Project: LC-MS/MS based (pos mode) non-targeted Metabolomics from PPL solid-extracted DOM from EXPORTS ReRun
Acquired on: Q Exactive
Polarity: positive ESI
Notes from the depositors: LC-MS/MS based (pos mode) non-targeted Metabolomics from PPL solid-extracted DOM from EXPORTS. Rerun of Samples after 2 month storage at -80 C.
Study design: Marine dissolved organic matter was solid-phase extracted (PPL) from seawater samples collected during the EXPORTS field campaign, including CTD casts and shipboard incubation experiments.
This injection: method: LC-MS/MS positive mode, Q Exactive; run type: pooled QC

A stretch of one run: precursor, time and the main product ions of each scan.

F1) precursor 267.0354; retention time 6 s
73.0474 [999]
175.0758 [976]
91.0582 [912]
249.0522 [780]
219.9098 [510]
221.0802 [466]
267.0328 [323]
203.0700 [320]
265.0200 [288]
147.0804 [281]

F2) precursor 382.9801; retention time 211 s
106.0529 [999]
147.0788 [144]
113.1072 [136]
132.1516 [61]
51.9647 [54]
59.9260 [50]

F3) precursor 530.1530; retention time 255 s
530.1524 [999]
279.1495 [233]
280.1577 [183]
251.1544 [148]
356.1367 [125]
224.0310 [115]
261.1394 [95]
384.1693 [85]
440.1238 [77]
252.1620 [76]

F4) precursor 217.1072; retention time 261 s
155.0702 [999]
173.0807 [741]
111.0443 [701]
217.1062 [541]
83.0497 [294]
129.0551 [230]
101.0600 [197]
89.0602 [195]
55.0549 [157]
98.0603 [143]

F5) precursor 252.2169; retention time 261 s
176.1070 [999]
178.0865 [904]
208.1330 [363]
174.0919 [314]
221.2755 [153]
192.1015 [95]
221.2531 [76]
56.9293 [53]
57.9921 [50]

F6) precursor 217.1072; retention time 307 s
155.0705 [999]
173.0809 [699]
111.0443 [638]
217.1059 [518]
83.0496 [335]
129.0547 [177]
55.0550 [152]
89.0603 [141]
101.0600 [136]
98.0602 [130]

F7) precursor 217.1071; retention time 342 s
155.0703 [999]
111.0442 [732]
173.0808 [715]
217.1057 [575]
83.0495 [250]
98.0602 [197]
55.0548 [163]
101.0598 [153]
129.0548 [140]
89.0600 [123]

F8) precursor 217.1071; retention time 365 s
155.0703 [999]
111.0444 [652]
173.0808 [632]
217.1055 [566]
83.0498 [247]
129.0546 [168]
89.0600 [156]
98.0604 [153]
55.0548 [123]
101.0599 [96]

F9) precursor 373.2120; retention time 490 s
268.0966 [999]
286.1071 [156]
74.0970 [111]
300.1232 [36]

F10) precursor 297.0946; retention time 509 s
283.0301 [999]
266.9994 [314]
73.0475 [265]
91.0578 [225]
281.0517 [192]
225.0425 [127]

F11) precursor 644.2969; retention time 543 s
268.0969 [999]
286.1077 [154]
314.1392 [108]
268.1224 [16]
67.0227 [13]
303.3356 [11]

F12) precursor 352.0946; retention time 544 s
334.1058 [999]
219.1355 [617]
303.3263 [169]
271.2068 [137]
88.0385 [126]
134.9707 [122]
54.8978 [103]

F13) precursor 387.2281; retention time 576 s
268.0971 [999]
74.0972 [197]
219.0924 [187]
286.1090 [141]
219.1186 [139]
128.8934 [59]
178.9239 [55]
59.0198 [53]

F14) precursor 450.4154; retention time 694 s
74.0970 [999]
224.1250 [114]
57.0706 [106]
322.3948 [57]

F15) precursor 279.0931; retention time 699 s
279.0932 [999]
219.0569 [348]
201.0464 [160]
220.0925 [56]
118.1517 [13]
118.1183 [12]

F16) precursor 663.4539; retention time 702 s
495.2661 [999]
439.2027 [653]
383.1404 [520]
551.3293 [425]
327.0780 [391]
57.0706 [257]
607.3906 [107]
74.0970 [72]
439.1380 [54]
224.1218 [47]

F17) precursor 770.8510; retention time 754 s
226.9516 [999]
158.9640 [609]
90.9771 [597]
74.0970 [128]
362.9257 [79]
57.9849 [54]
663.9838 [53]

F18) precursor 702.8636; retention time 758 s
226.9514 [999]
90.9771 [731]
158.9642 [617]
216.9614 [344]
303.3486 [62]
303.3146 [56]
74.0971 [43]
556.0402 [41]
218.0457 [35]
219.7921 [33]

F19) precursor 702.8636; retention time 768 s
226.9513 [999]
90.9771 [690]
158.9641 [608]
362.9250 [87]
224.1471 [58]
294.9383 [42]
514.4260 [30]
71.0702 [30]
412.4586 [29]
267.2456 [27]

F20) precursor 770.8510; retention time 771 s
226.9515 [999]
158.9643 [609]
90.9771 [539]
74.0970 [132]
362.9246 [98]
224.1362 [43]
642.2808 [33]
682.3195 [32]
493.2840 [30]
224.1592 [29]

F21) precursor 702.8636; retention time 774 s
226.9514 [999]
90.9771 [704]
158.9641 [681]
362.9279 [45]
294.9396 [34]
333.2045 [23]

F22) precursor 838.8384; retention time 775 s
226.9513 [999]
74.0970 [491]
158.9640 [482]
90.9772 [463]
362.9247 [189]
303.3413 [99]
294.9375 [62]
430.9124 [50]
428.2130 [40]
549.7023 [37]

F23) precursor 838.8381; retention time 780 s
226.9516 [999]
74.0970 [435]
158.9641 [432]
90.9772 [416]
362.9268 [188]
303.3438 [59]
303.3099 [58]
226.9275 [55]
294.9383 [45]
634.6041 [37]

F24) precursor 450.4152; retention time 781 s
74.0970 [999]
297.2383 [162]
57.0707 [63]
106.1225 [47]

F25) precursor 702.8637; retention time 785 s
226.9515 [999]
90.9771 [777]
158.9642 [672]
303.3323 [65]
362.9261 [52]
294.9406 [39]
226.9774 [37]
89.0602 [32]
537.1927 [26]
135.8451 [24]

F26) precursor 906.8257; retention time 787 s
226.9516 [999]
74.0971 [532]
158.9639 [451]
90.9771 [353]
362.9265 [197]
224.1414 [76]
226.9275 [71]
294.9367 [67]
770.5855 [59]
326.6869 [51]

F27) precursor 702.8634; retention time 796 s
226.9515 [999]
90.9772 [803]
158.9642 [699]
362.9230 [59]
294.9385 [29]
74.0973 [21]
303.3176 [19]
123.9776 [19]
190.2099 [19]
457.4940 [18]

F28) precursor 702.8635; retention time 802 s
226.9515 [999]
90.9772 [683]
158.9642 [648]
362.9252 [66]
294.9384 [37]
226.9775 [34]
303.3383 [30]
226.9892 [20]
104.0057 [15]

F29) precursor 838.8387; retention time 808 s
226.9515 [999]
158.9642 [542]
90.9771 [515]
74.0971 [239]
362.9267 [191]
224.1504 [58]
430.9131 [53]
226.9770 [41]
294.9387 [29]
532.5306 [27]

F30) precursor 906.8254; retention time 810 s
226.9516 [999]
74.0971 [529]
158.9643 [509]
90.9772 [370]
362.9264 [228]
430.9176 [72]
224.1544 [56]
226.9771 [44]
93.8961 [37]
75.1000 [31]

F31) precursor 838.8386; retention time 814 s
226.9514 [999]
158.9641 [519]
90.9772 [496]
74.0971 [213]
362.9258 [165]
430.9131 [84]
294.9376 [50]
303.3466 [49]
226.9772 [46]
466.7992 [30]

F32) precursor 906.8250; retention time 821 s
226.9512 [999]
158.9640 [436]
90.9771 [406]
74.0969 [364]
362.9267 [232]
430.9122 [79]
294.9391 [50]
303.3450 [34]
149.8775 [33]
191.2284 [31]

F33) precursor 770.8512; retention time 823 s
226.9515 [999]
90.9772 [612]
158.9641 [569]
362.9266 [126]
219.7992 [73]
74.0969 [45]
294.9376 [30]
430.9142 [19]
226.9737 [18]
303.3141 [17]

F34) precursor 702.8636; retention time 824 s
226.9516 [999]
90.9772 [667]
158.9642 [595]
362.9250 [49]
303.3398 [33]
294.9383 [29]
89.0600 [18]
241.2383 [14]
123.9711 [14]
201.9342 [12]

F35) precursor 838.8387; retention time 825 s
226.9515 [999]
158.9641 [501]
90.9772 [467]
74.0970 [201]
362.9260 [153]
294.9377 [72]
430.9146 [60]
303.3416 [44]
329.9344 [26]
108.1050 [21]

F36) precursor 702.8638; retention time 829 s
226.9515 [999]
90.9771 [701]
158.9641 [596]
362.9251 [52]
294.9401 [37]
303.3326 [36]
442.1493 [16]
686.3828 [14]
168.9872 [14]
151.8681 [13]

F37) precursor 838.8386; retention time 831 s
226.9514 [999]
158.9641 [547]
90.9772 [457]
74.0970 [216]
362.9272 [209]
430.9123 [75]
294.9393 [57]
224.1458 [40]
737.4048 [28]
348.2482 [22]

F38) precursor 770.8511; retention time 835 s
226.9514 [999]
90.9772 [699]
158.9641 [607]
362.9278 [109]
216.9728 [104]
216.9458 [75]
74.0968 [47]
294.9375 [40]
226.9773 [38]
303.3194 [37]

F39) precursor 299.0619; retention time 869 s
299.0616 [999]
285.0266 [642]
268.9955 [237]
283.0281 [196]
73.0474 [154]
91.0576 [109]
206.8144 [106]
68.9382 [95]
69.0777 [89]
112.8417 [84]

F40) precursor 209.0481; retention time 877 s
209.0479 [999]
203.9378 [376]
125.0819 [327]
155.9743 [249]
191.0470 [242]
207.0343 [184]
193.0162 [183]
111.0668 [182]
194.9961 [169]
185.9964 [164]

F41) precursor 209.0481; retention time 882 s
209.0471 [999]
125.0826 [362]
111.0667 [313]
203.9382 [273]
191.0466 [268]
207.0330 [253]
203.8815 [205]
70.0657 [193]
167.0927 [186]
140.9490 [177]

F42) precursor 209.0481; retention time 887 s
209.0478 [999]
203.9384 [628]
203.8814 [429]
117.9598 [374]
155.9748 [350]
135.0807 [321]
125.0825 [279]
67.9356 [241]
207.0326 [222]
191.0478 [216]

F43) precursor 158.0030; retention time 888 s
125.0027 [999]
106.9923 [405]
97.0080 [283]
78.9976 [142]
63.0028 [34]
148.0183 [16]
72.0814 [13]
53.0394 [12]
87.0559 [11]
95.0496 [11]

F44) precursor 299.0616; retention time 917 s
285.0287 [999]
299.0621 [939]
268.9955 [272]
91.0577 [267]
73.0475 [221]
253.1907 [116]
250.2351 [104]
249.7712 [97]
225.0408 [93]

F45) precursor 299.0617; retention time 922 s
285.0287 [999]
299.0625 [810]
268.9962 [354]
91.0579 [239]
224.0067 [209]
283.0529 [144]
95.9497 [127]
281.9894 [119]
213.0250 [111]
206.1504 [108]

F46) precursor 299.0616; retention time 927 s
299.0621 [999]
285.0281 [818]
268.9968 [350]
221.7956 [269]
91.0578 [225]
73.0475 [197]
283.0275 [144]
227.0401 [92]
87.1073 [89]

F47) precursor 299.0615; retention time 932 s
299.0622 [999]
285.0280 [968]
268.9956 [361]
91.0577 [149]
73.0473 [128]
167.8383 [97]
169.0609 [91]
180.1450 [88]
59.9290 [81]

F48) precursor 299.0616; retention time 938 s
285.0282 [999]
299.0619 [891]
268.9963 [369]
223.1125 [241]
73.0475 [219]
91.0582 [164]
179.0177 [102]
283.0281 [99]
74.8890 [93]
105.1123 [89]

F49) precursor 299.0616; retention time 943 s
299.0614 [999]
285.0276 [943]
268.9963 [271]
91.0577 [243]
223.1015 [169]
73.0475 [167]
237.2044 [109]
227.0374 [103]
126.9799 [94]
97.1051 [87]

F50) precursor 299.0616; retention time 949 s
299.0613 [999]
285.0285 [806]
268.9971 [332]
91.0576 [198]
73.0475 [170]
223.1033 [143]
198.9024 [97]
86.9191 [96]
